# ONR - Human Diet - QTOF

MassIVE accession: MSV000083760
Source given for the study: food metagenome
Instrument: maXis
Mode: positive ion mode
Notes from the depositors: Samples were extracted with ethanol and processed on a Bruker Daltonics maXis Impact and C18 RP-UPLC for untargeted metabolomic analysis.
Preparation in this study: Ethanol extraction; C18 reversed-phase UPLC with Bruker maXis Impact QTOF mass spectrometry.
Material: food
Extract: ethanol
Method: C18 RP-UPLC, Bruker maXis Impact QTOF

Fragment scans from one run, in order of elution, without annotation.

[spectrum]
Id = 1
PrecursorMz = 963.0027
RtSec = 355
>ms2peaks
mz 85.0276, rel_int 0.12
mz 129.0540, rel_int 0.26
mz 145.0506, rel_int 0.05
mz 147.0637, rel_int 0.21
mz 163.0593, rel_int 0.08
mz 203.1785, rel_int 0.17
mz 217.1940, rel_int 0.08
mz 331.0991, rel_int 0.06
mz 423.3627, rel_int 0.32
mz 424.3680, rel_int 0.14
mz 441.3744, rel_int 0.23
mz 442.3757, rel_int 0.11
mz 445.1306, rel_int 0.09
mz 491.2411, rel_int 0.12
mz 491.7422, rel_int 0.11
mz 500.2437, rel_int 0.17
mz 500.7437, rel_int 0.07
mz 507.1318, rel_int 1.00
mz 508.1353, rel_int 0.15
mz 523.1020, rel_int 0.05
mz 541.1086, rel_int 0.07
mz 645.2999, rel_int 0.05
mz 733.3122, rel_int 0.06
mz 808.4517, rel_int 0.05
mz 835.4208, rel_int 0.07
mz 853.4228, rel_int 0.05
mz 889.9764, rel_int 0.06
mz 890.4703, rel_int 0.05

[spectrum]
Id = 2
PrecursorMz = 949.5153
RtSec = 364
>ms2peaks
mz 86.0958, rel_int 0.04
mz 191.1773, rel_int 0.02
mz 203.1756, rel_int 0.02
mz 205.2010, rel_int 0.02
mz 331.1036, rel_int 0.05
mz 391.1238, rel_int 0.03
mz 415.1165, rel_int 0.04
mz 425.3747, rel_int 0.04
mz 426.3780, rel_int 0.02
mz 427.1171, rel_int 0.02
mz 445.1280, rel_int 0.05
mz 463.1516, rel_int 0.02
mz 489.1186, rel_int 0.03
mz 507.1328, rel_int 0.38
mz 508.1350, rel_int 0.09
mz 525.1407, rel_int 0.10
mz 919.9035, rel_int 0.02
mz 949.5142, rel_int 1.00

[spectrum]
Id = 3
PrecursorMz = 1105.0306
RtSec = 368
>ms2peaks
mz 145.0459, rel_int 0.16
mz 163.0607, rel_int 0.12
mz 203.1786, rel_int 0.10
mz 423.3646, rel_int 0.32
mz 424.3694, rel_int 0.10
mz 461.1266, rel_int 0.19
mz 490.2256, rel_int 0.11
mz 523.1274, rel_int 1.00
mz 524.1332, rel_int 0.18

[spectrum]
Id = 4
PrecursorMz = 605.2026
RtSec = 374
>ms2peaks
mz 131.0482, rel_int 0.06
mz 173.0958, rel_int 0.11
mz 174.0986, rel_int 0.02
mz 271.0597, rel_int 1.00
mz 272.0634, rel_int 0.17
mz 273.0661, rel_int 0.01
mz 317.1373, rel_int 0.02

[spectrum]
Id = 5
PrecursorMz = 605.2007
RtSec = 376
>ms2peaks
mz 131.0497, rel_int 0.05
mz 135.0027, rel_int 0.04
mz 173.0959, rel_int 0.15
mz 184.0763, rel_int 0.08
mz 271.0602, rel_int 1.00
mz 272.0631, rel_int 0.16
mz 273.0674, rel_int 0.06

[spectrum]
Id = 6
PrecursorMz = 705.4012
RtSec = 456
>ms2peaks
mz 135.1203, rel_int 0.04
mz 184.0722, rel_int 1.00
mz 643.3559, rel_int 0.05
mz 705.4088, rel_int 0.27

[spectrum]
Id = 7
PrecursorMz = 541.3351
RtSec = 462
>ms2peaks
mz 104.1062, rel_int 0.30
mz 123.1168, rel_int 0.02
mz 146.9823, rel_int 0.08
mz 184.0726, rel_int 0.09
mz 283.2581, rel_int 0.02
mz 305.1368, rel_int 0.04
mz 311.2944, rel_int 0.02
mz 341.3022, rel_int 0.08
mz 443.2521, rel_int 0.02
mz 487.2778, rel_int 0.53
mz 506.3541, rel_int 0.03
mz 541.3342, rel_int 1.00

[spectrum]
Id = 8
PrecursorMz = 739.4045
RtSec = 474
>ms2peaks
mz 86.0971, rel_int 0.05
mz 121.0991, rel_int 0.08
mz 146.9815, rel_int 0.15
mz 184.0730, rel_int 1.00
mz 239.2361, rel_int 0.15
mz 306.2805, rel_int 0.06
mz 307.2794, rel_int 0.06
mz 313.2730, rel_int 0.09
mz 314.3063, rel_int 0.04
mz 388.1829, rel_int 0.04
mz 439.3396, rel_int 0.05
mz 479.3732, rel_int 0.89
mz 480.3759, rel_int 0.41
mz 481.3799, rel_int 0.07
mz 539.3694, rel_int 0.07
mz 557.3821, rel_int 0.10
mz 599.5005, rel_int 0.17
mz 600.5042, rel_int 0.04
mz 601.5120, rel_int 0.05
mz 681.3738, rel_int 0.09
mz 723.4027, rel_int 0.05
mz 736.4611, rel_int 0.06

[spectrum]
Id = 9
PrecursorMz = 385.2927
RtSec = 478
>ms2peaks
mz 324.3271, rel_int 0.11
mz 385.2913, rel_int 1.00

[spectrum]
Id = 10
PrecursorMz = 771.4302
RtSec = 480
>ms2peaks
mz 109.1010, rel_int 0.12
mz 123.1154, rel_int 0.08
mz 155.1075, rel_int 0.06
mz 164.0077, rel_int 0.11
mz 184.0723, rel_int 1.00
mz 185.0771, rel_int 0.06
mz 195.0011, rel_int 0.15
mz 239.2345, rel_int 0.09
mz 242.1547, rel_int 0.05
mz 255.1609, rel_int 0.07
mz 261.2179, rel_int 0.06
mz 311.2195, rel_int 0.10
mz 313.2688, rel_int 0.07
mz 367.2854, rel_int 0.19
mz 467.3773, rel_int 0.16
mz 468.3813, rel_int 0.06
mz 477.3959, rel_int 0.07
mz 478.3981, rel_int 0.05
mz 493.3858, rel_int 0.07
mz 508.4079, rel_int 0.06
mz 511.3983, rel_int 0.55
mz 512.4006, rel_int 0.20
mz 595.4728, rel_int 0.23
mz 605.5496, rel_int 0.08
mz 627.5307, rel_int 0.06
mz 631.5594, rel_int 0.09
mz 725.5022, rel_int 0.07
mz 768.5418, rel_int 0.14

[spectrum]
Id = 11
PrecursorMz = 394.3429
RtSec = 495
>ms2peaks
mz 81.0685, rel_int 0.02
mz 95.0834, rel_int 0.03
mz 98.0962, rel_int 0.01
mz 111.1183, rel_int 0.01
mz 114.0666, rel_int 0.13
mz 124.0876, rel_int 0.03
mz 137.1325, rel_int 0.02
mz 184.0716, rel_int 0.02
mz 252.2685, rel_int 0.05
mz 253.2693, rel_int 0.01
mz 281.2777, rel_int 0.02
mz 291.2810, rel_int 0.14
mz 292.2818, rel_int 0.08
mz 317.1799, rel_int 0.03
mz 334.3231, rel_int 0.05
mz 335.3228, rel_int 0.01
mz 336.3013, rel_int 0.03
mz 362.3153, rel_int 1.00
mz 363.3197, rel_int 0.37
mz 364.3224, rel_int 0.04
mz 394.3407, rel_int 0.21

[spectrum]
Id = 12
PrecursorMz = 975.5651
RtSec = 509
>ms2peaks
mz 146.9806, rel_int 0.02
mz 184.0730, rel_int 0.05
mz 282.2794, rel_int 0.02
mz 313.2718, rel_int 0.02
mz 353.2661, rel_int 0.06
mz 575.4987, rel_int 0.01
mz 603.5311, rel_int 0.01
mz 644.0089, rel_int 0.03
mz 681.3429, rel_int 0.06
mz 697.3665, rel_int 0.02
mz 698.3495, rel_int 0.02
mz 723.4750, rel_int 0.02
mz 782.5622, rel_int 0.04
mz 783.5912, rel_int 0.02
mz 809.5859, rel_int 0.01
mz 975.5652, rel_int 1.00
